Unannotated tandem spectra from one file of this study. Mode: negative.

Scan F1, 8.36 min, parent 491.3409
strong (>30%): 491.341

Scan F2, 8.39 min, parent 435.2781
strong (>30%): 179.038
medium (5-30%): 79.957
weak (<5%): 435.279

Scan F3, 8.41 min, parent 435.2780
strong (>30%): 179.038
medium (5-30%): 79.957
weak (<5%): 435.279

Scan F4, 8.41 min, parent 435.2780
strong (>30%): 179.038
medium (5-30%): 79.957
weak (<5%): 435.279

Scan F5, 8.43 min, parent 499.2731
strong (>30%): 115.921
medium (5-30%): 219.070 499.272
weak (<5%): 455.283

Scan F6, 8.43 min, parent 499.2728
strong (>30%): 115.921
medium (5-30%): 499.273
weak (<5%): 116.929 455.283

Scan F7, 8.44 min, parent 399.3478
strong (>30%): 72.993 399.348

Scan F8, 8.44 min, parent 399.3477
strong (>30%): 399.348
medium (5-30%): 72.993

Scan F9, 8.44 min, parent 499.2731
strong (>30%): 115.921
medium (5-30%): 219.070 499.269
weak (<5%): 455.284

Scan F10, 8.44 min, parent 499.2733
strong (>30%): 115.921
medium (5-30%): 499.270
weak (<5%): 116.929 455.284

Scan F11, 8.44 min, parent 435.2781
strong (>30%): 179.038
medium (5-30%): 79.957 435.280

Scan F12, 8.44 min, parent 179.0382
strong (>30%): 179.038

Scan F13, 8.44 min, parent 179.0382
strong (>30%): 79.957 179.038

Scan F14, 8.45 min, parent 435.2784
strong (>30%): 179.039
medium (5-30%): 79.957
weak (<5%): 435.279

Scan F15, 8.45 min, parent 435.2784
strong (>30%): 179.039
medium (5-30%): 79.957
weak (<5%): 435.279

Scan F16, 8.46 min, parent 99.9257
strong (>30%): 99.926
weak (<5%): 97.931

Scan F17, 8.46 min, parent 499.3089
strong (>30%): 499.309

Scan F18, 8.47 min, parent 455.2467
strong (>30%): 355.322
medium (5-30%): 356.325 455.247
weak (<5%): 357.328

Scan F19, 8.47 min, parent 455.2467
strong (>30%): 115.921
medium (5-30%): 99.926
weak (<5%): 116.929

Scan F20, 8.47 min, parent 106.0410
strong (>30%): 106.041

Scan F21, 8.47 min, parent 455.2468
strong (>30%): 115.921
medium (5-30%): 455.245

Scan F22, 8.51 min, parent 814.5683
strong (>30%): 78.959 768.563

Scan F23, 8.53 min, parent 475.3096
strong (>30%): 79.957 96.960 219.070

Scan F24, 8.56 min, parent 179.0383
strong (>30%): 79.957 179.038

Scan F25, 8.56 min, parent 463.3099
strong (>30%): 79.957 179.038
medium (5-30%): 80.965 99.082

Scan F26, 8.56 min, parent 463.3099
strong (>30%): 79.957 179.038
medium (5-30%): 207.070

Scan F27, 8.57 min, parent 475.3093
strong (>30%): 79.957 139.113 219.070

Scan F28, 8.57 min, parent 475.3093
strong (>30%): 79.957 96.960 219.070

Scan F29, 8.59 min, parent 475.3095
strong (>30%): 475.310

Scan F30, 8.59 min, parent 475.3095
strong (>30%): 219.070
medium (5-30%): 79.957
